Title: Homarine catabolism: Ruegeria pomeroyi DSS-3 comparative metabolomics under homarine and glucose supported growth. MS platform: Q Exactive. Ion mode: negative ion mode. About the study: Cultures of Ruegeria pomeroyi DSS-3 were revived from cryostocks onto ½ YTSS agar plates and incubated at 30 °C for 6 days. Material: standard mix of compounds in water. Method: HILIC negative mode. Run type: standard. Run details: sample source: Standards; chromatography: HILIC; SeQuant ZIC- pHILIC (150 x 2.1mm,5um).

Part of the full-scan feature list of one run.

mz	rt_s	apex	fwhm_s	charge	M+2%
178.015	498	6.7e4	18	-	-
328.967	499	1.1e5	15	-	-
176.983	499	9.4e4	14	-	-
156.001	500	1.3e5	18	-	-
294.032	500	1.3e5	11	-	-
316.014	500	1.1e5	10	-	-
115.006	500	5.2e4	29	-	-
147.030	500	3.8e4	23	-	-
61.036	500	1.1e5	10	-	-
406.944	500	5.8e4	16	-	-
349.111	500	5.0e4	11	-	-
61.009	500	4.8e4	7	-	-
111.055	502	1.6e5	4	-	-
299.035	502	1.3e5	11	-	-
151.025	502	9.6e4	15	-	-
432.144	502	7.2e4	13	-	-
84.019	502	6.9e4	19	-	-
139.050	502	6.2e4	12	-	-
103.998	502	5.3e4	10	-	-
136.051	502	3.2e5	4	-	-
79.956	502	2.2e5	18	-	-
133.040	502	1.0e5	8	-	-
151.062	502	5.7e4	10	-	-
157.011	502	4.6e4	16	-	-
277.053	503	8.8e4	12	-	-
183.067	503	6.1e4	14	-	-
332.993	503	5.9e4	14	-	-
139.021	503	5.7e4	7	-	-
226.842	504	5.1e4	31	-	-
368.041	505	3.6e5	22	1	17
94.029	505	4.2e4	11	-	-
308.968	506	1.2e5	19	-	-
136.990	507	1.1e5	14	-	-
110.043	508	5.4e4	29	-	-
98.035	508	3.8e4	5	-	-
359.113	509	2.4e5	15	-	-
288.084	509	8.3e4	15	-	-
473.282	510	5.5e4	67	-	-
68.995	510	5.1e4	6	-	-
302.007	510	5.0e4	26	-	-
244.083	510	4.5e4	15	-	-
123.963	510	4.0e4	4	-	-
243.075	511	5.1e4	12	-	-
121.051	512	2.6e5	5	-	-
130.040	512	2.5e5	14	-	-
118.040	512	2.3e5	14	-	-
163.062	512	2.3e5	5	-	-
108.019	512	1.3e5	9	-	-
189.077	512	1.2e5	10	-	-
160.051	512	9.1e4	4	-	-
200.094	512	7.2e4	11	-	-
225.089	512	7.0e4	10	-	-
210.078	512	6.3e4	10	-	-
201.077	512	6.0e4	12	-	-
110.035	513	3.6e5	18	-	-
131.035	513	3.2e5	7	-	-
148.051	513	2.9e5	5	-	-
150.066	513	2.9e5	5	-	-
134.035	513	2.9e5	5	-	-
171.067	513	2.6e5	11	-	-
157.051	513	2.4e5	14	-	-
159.067	513	2.4e5	5	-	-
66.009	513	2.4e5	15	-	-
133.051	513	2.3e5	5	-	-
100.039	513	2.2e5	27	-	-
186.078	513	2.2e5	4	-	-
147.067	513	1.9e5	14	-	-
122.035	513	1.9e5	10	-	-
124.051	513	1.8e5	5	-	-
125.035	513	1.6e5	5	-	-
114.018	513	1.3e5	13	-	-
146.071	513	1.3e5	4	-	-
69.008	513	1.1e5	27	-	-
134.071	513	1.0e5	17	-	-
67.029	513	1.0e5	10	-	-
158.046	513	8.8e4	7	-	-
152.046	513	8.7e4	8	-	-
112.050	513	4.1e4	13	-	-
119.034	514	1.2e5	15	-	-
83.013	514	4.2e4	17	-	-
61.010	514	3.9e4	10	-	-
101.023	515	3.6e5	39	-	-
264.060	515	1.7e5	14	-	-
441.173	515	5.1e4	11	-	-
304.053	515	4.2e4	15	-	-
214.081	516	1.3e5	47	-	-
282.058	516	4.3e4	12	-	-
128.034	517	1.7e5	31	-	-
220.082	517	7.0e4	11	-	-
300.009	517	4.5e4	13	-	-
514.204	517	3.9e4	10	-	-
121.051	518	2.2e5	6	-	-
135.067	518	6.5e4	5	-	-
127.050	518	5.6e4	18	-	-
117.928	518	5.5e4	32	-	-
61.014	518	5.4e4	32	-	-
188.057	518	4.1e4	11	-	-
164.034	519	4.3e4	11	-	-
587.235	519	4.2e4	10	-	-
133.015	520	1.3e5	5	-	-
111.055	520	1.2e5	7	-	-
275.104	520	7.5e4	17	-	-
170.996	520	6.8e4	22	-	-
315.085	520	3.8e4	16	-	-
128.009	521	5.5e4	39	-	-
129.055	521	3.9e4	22	-	-
315.096	522	1.9e5	20	-	-
61.017	522	9.6e4	26	-	-
337.078	522	4.9e4	14	-	-
466.146	522	4.3e4	12	-	-
146.052	523	9.1e4	12	-	-
242.104	523	5.7e4	14	-	-
371.132	523	3.9e4	8	-	-
172.023	524	1.5e5	16	-	-
361.130	524	4.5e4	7	-	-
171.067	526	2.8e5	8	-	-
131.035	526	2.7e5	8	-	-
157.051	526	2.7e5	9	-	-
121.051	526	2.2e5	8	-	-
107.043	526	2.1e5	9	-	-
122.035	526	1.8e5	15	-	-
214.080	526	1.2e5	51	-	-
90.009	526	1.2e5	4	-	-
93.008	526	1.0e5	6	-	-
160.051	526	9.8e4	11	-	-
216.089	526	8.8e4	6	-	-
210.078	526	8.8e4	12	-	-
89.013	526	6.8e4	9	-	-
162.078	526	6.7e4	33	-	-
174.078	526	6.3e4	25	-	-
119.060	526	6.1e4	15	-	-
228.089	526	5.3e4	29	-	-
203.093	526	5.1e4	12	-	-
204.088	526	4.4e4	17	-	-
158.071	526	4.4e4	5	-	-
196.062	526	3.9e4	21	-	-
84.989	526	3.7e4	6	-	-
133.015	526	2.1e5	9	-	-
212.016	527	7.2e4	6	-	-
151.038	527	5.5e4	13	-	-
160.062	527	4.6e4	15	-	-
311.169	527	4.0e4	7	-	-
82.048	527	3.9e4	20	-	-
98.035	528	4.7e4	6	-	-
61.027	528	4.1e4	8	-	-
208.000	530	4.1e4	7	-	-
208.934	531	3.2e5	16	-	-
96.969	531	1.3e5	12	-	-
246.057	531	4.0e4	7	-	-
210.931	532	1.3e5	16	-	-
61.002	532	1.1e5	6	-	-
134.894	532	1.0e5	11	-	-
136.891	532	4.3e4	10	-	-
121.051	533	1.7e5	6	-	-
286.912	533	8.9e4	16	-	-
92.927	533	4.9e4	6	-	-
123.901	534	8.0e4	44	-	-
288.909	534	5.3e4	14	-	-
98.966	534	5.2e4	11	-	-
80.916	534	4.0e4	37	-	-
156.056	534	3.8e4	22	-	-
169.833	534	3.8e4	7	-	-
84.019	535	5.2e4	6	-	-
112.014	535	4.6e4	21	-	-
98.035	537	5.9e4	5	-	-
140.045	537	4.6e4	13	-	-
209.934	537	3.8e4	11	-	-
136.051	538	2.6e5	21	-	-
194.939	538	6.5e4	31	-	-
96.959	538	4.0e4	11	-	-
132.867	539	1.0e5	15	-	-
134.864	539	6.2e4	15	-	-
146.024	539	4.7e4	63	-	-
122.966	539	4.7e4	21	-	-
61.017	539	1.2e5	10	-	-
166.957	539	3.8e4	6	-	-
302.006	539	3.7e4	7	-	-
140.965	540	4.5e4	23	-	-
61.998	541	7.6e4	13	-	-
221.154	541	6.0e4	17	-	-
134.046	541	5.3e4	20	-	-
155.946	541	4.7e4	46	-	-
61.017	542	1.2e5	9	-	-
162.959	542	4.4e4	19	-	-
214.081	543	1.1e5	12	-	-
135.055	543	6.9e4	18	-	-
161.082	543	6.4e4	36	-	-
67.029	543	6.3e4	23	-	-
112.039	543	5.6e4	11	-	-
158.046	543	5.5e4	16	-	-
115.006	544	4.3e4	45	-	-
121.051	545	2.5e5	16	-	-
61.036	545	1.1e5	48	-	-
226.835	545	4.3e4	51	-	-
206.163	546	3.7e4	9	-	-
225.089	547	6.1e4	11	-	-
61.004	547	5.4e4	15	-	-
61.027	547	5.0e4	8	-	-
140.045	547	4.9e4	8	-	-
188.057	547	3.8e4	9	-	-
193.997	548	6.5e4	13	-	-
61.014	548	6.3e4	27	-	-
93.045	548	6.1e4	17	-	-
118.040	549	2.3e5	24	-	-
76.987	549	1.1e5	7	-	-
69.008	549	7.5e4	30	-	-
235.953	549	6.7e4	52	-	-
203.093	549	6.2e4	18	-	-
72.992	549	5.7e4	16	-	-
164.082	549	5.6e4	21	-	-
610.122	549	4.9e4	8	-	-
175.999	550	1.8e5	19	-	-
331.025	550	1.3e5	12	-	-
327.983	551	2.1e5	18	-	-
309.043	551	1.7e5	13	-	-
79.956	551	7.9e4	14	-	-
215.992	551	6.8e4	21	-	-
405.960	553	8.1e4	19	-	-
353.007	553	5.4e4	9	-	-
123.910	553	3.8e4	12	-	-
155.020	554	3.0e5	17	-	-
210.078	554	6.1e4	27	-	-
228.047	555	4.0e4	10	-	-
155.017	556	6.6e4	21	-	-
477.080	556	6.4e4	8	-	-
184.062	556	5.9e4	6	-	-
89.013	556	5.5e4	27	-	-
336.327	556	4.9e4	13	-	-
187.097	556	4.1e4	26	-	-
392.073	557	3.5e5	22	2	-
123.956	557	4.3e4	24	-	-
302.007	557	4.1e4	20	-	-
67.029	558	7.7e4	14	-	-
160.062	558	3.9e4	6	-	-
61.005	558	6.4e4	25	-	-
806.130	558	4.7e4	19	-	-
143.070	558	4.2e4	17	-	-
456.101	559	2.5e5	32	-	-
112.014	560	5.1e4	81	-	-
61.016	562	1.2e5	11	-	-
232.924	562	1.0e5	18	-	-
216.088	562	6.1e4	40	-	-
238.128	562	3.7e4	9	-	-
96.976	563	2.3e5	88	-	-
457.103	563	8.0e4	27	-	-
565.176	564	7.0e4	12	-	-
150.041	564	5.2e4	25	-	-
300.009	564	4.3e4	39	-	-
157.086	564	4.0e4	11	-	-
130.050	564	3.7e4	9	-	-
65.013	565	3.1e5	8	-	-
92.024	565	3.1e5	7	-	-
122.035	565	2.0e5	12	-	-
66.009	565	1.4e5	6	-	-
107.024	565	1.3e5	7	-	-
97.039	565	1.2e5	6	-	-
134.071	565	7.9e4	5	-	-
113.034	565	6.8e4	29	-	-
78.966	565	6.7e4	150	-	-
84.019	565	6.4e4	13	-	-
133.040	565	6.3e4	37	-	-
135.067	565	5.2e4	9	-	-
61.027	565	4.5e4	9	-	-
87.019	565	4.3e4	32	-	-
156.943	565	4.1e4	34	-	-
304.066	566	1.6e5	17	-	-
116.024	566	7.4e4	7	-	-
150.030	566	6.0e4	8	-	-
162.078	566	4.4e4	12	-	-
134.046	566	4.4e4	16	-	-
123.019	566	4.2e4	34	-	-
322.064	567	7.1e4	14	-	-
130.040	568	3.2e5	6	-	-
90.009	568	1.2e5	6	-	-
61.017	568	1.0e5	6	-	-
210.078	568	8.9e4	7	-	-
119.024	568	7.9e4	4	-	-
135.055	568	7.2e4	21	-	-
200.094	568	7.0e4	8	-	-
89.013	568	6.8e4	12	-	-
225.089	568	6.0e4	7	-	-
183.067	568	5.9e4	8	-	-
164.082	568	5.4e4	6	-	-
146.054	568	4.4e4	12	-	-
191.057	568	4.3e4	9	-	-
237.089	568	3.7e4	10	-	-
184.062	569	4.2e4	8	-	-
344.059	570	5.4e4	17	-	-
128.009	570	4.0e4	12	-	-
242.103	571	4.7e4	27	-	-
110.024	571	4.1e4	14	-	-
140.045	571	4.3e4	13	-	-
84.019	571	4.2e4	6	-	-
157.011	572	5.8e4	21	-	-
239.003	572	5.4e4	11	-	-
102.055	573	1.2e5	72	-	-
310.036	573	4.6e4	10	-	-
122.966	573	4.3e4	24	-	-
188.939	573	4.0e4	11	-	-
308.995	574	1.4e5	16	-	-
140.965	574	7.1e4	25	-	-
180.957	574	6.2e4	17	-	-
69.008	574	5.1e4	6	-	-
214.081	575	1.2e5	17	-	-
105.935	575	4.1e4	16	-	-
293.049	575	3.7e4	5	-	-
213.074	576	1.3e5	7	-	-
226.830	576	5.4e4	18	-	-
96.959	576	3.9e4	42	-	-
103.998	576	3.8e4	44	-	-
84.989	576	3.7e4	17	-	-
137.033	577	1.1e5	15	-	-
162.959	577	4.9e4	15	-	-
194.939	578	6.0e4	18	-	-
386.973	579	3.8e4	10	-	-
166.957	580	5.4e4	18	-	-
61.026	581	4.4e4	11	-	-
473.282	582	4.2e4	15	-	-
82.040	582	3.0e5	28	-	-
134.035	582	2.8e5	29	-	-
159.067	582	2.1e5	21	-	-
122.035	582	1.9e5	5	-	-
124.051	582	1.7e5	29	-	-
95.024	582	1.4e5	22	-	-
225.089	582	7.1e4	7	-	-
281.249	582	3.7e4	18	-	-
61.016	583	6.9e4	12	-	-
112.039	583	3.7e4	14	-	-
61.003	585	7.8e4	23	-	-
144.974	585	5.0e4	24	-	-
142.069	586	2.4e5	13	-	-
122.035	586	1.8e5	12	-	-
315.032	586	1.2e5	10	-	-
214.080	586	1.1e5	35	-	-
169.097	586	4.7e4	23	-	-
110.024	586	4.2e4	12	-	-
362.157	587	2.5e5	10	1	-
181.046	587	7.9e4	15	-	-
151.062	587	4.5e4	10	-	-
305.123	588	1.1e5	9	-	-
203.041	588	3.8e4	10	-	-
90.970	589	1.8e5	50	-	-
181.059	589	7.1e4	15	-	-
258.056	589	6.2e4	12	-	-
174.078	589	4.6e4	15	-	-
284.082	589	4.5e4	12	-	-
165.040	589	3.7e4	14	-	-
565.236	590	1.5e5	9	1	-
69.008	590	9.2e4	22	-	-
135.055	590	8.5e4	12	-	-
94.003	590	7.6e4	11	-	-
139.050	590	7.5e4	22	-	-
110.043	590	6.5e4	30	-	-
84.019	590	6.3e4	14	-	-
324.118	590	5.7e4	9	-	-
203.093	590	5.5e4	25	-	-
61.010	590	4.2e4	12	-	-
84.027	590	4.0e4	11	-	-
126.030	590	4.0e4	12	-	-
122.071	590	3.9e4	17	-	-
188.093	590	3.8e4	18	-	-
300.009	590	3.7e4	10	-	-
116.024	591	7.1e4	27	-	-
143.070	591	4.7e4	15	-	-
226.827	591	4.4e4	14	-	-
182.043	592	1.7e5	14	-	-
184.062	592	7.8e4	16	-	-
185.082	592	6.8e4	18	-	-
89.013	592	6.3e4	26	-	-
204.089	592	5.5e4	29	-	-
155.946	592	4.8e4	23	-	-
61.017	593	1.2e5	6	-	-
220.082	593	8.9e4	14	-	-
72.992	593	8.7e4	17	-	-
119.034	593	8.1e4	20	-	-
107.037	593	4.9e4	13	-	-
322.114	594	3.2e5	17	-	-
304.104	594	3.1e5	19	-	-
423.162	594	2.3e5	17	1	-
584.231	594	1.6e5	11	1	-
256.059	594	1.5e5	18	-	-
202.072	594	1.5e5	22	-	-
200.041	594	5.7e4	11	-	-
68.995	594	4.7e4	10	-	-
284.075	594	9.0e4	9	-	-
90.009	595	9.1e4	17	-	-
156.056	595	5.9e4	18	-	-
148.062	595	5.9e4	17	-	-
156.943	595	3.8e4	6	-	-
263.097	596	8.0e4	21	-	-
133.059	596	6.5e4	9	-	-
305.107	596	5.0e4	16	-	-
242.104	596	4.9e4	19	-	-
213.088	597	5.4e4	10	-	-
171.067	598	2.7e5	23	-	-
130.040	598	2.5e5	23	-	-
225.089	598	8.8e4	12	-	-
162.078	598	6.6e4	6	-	-
80.916	598	4.4e4	16	-	-
188.057	598	4.1e4	20	-	-
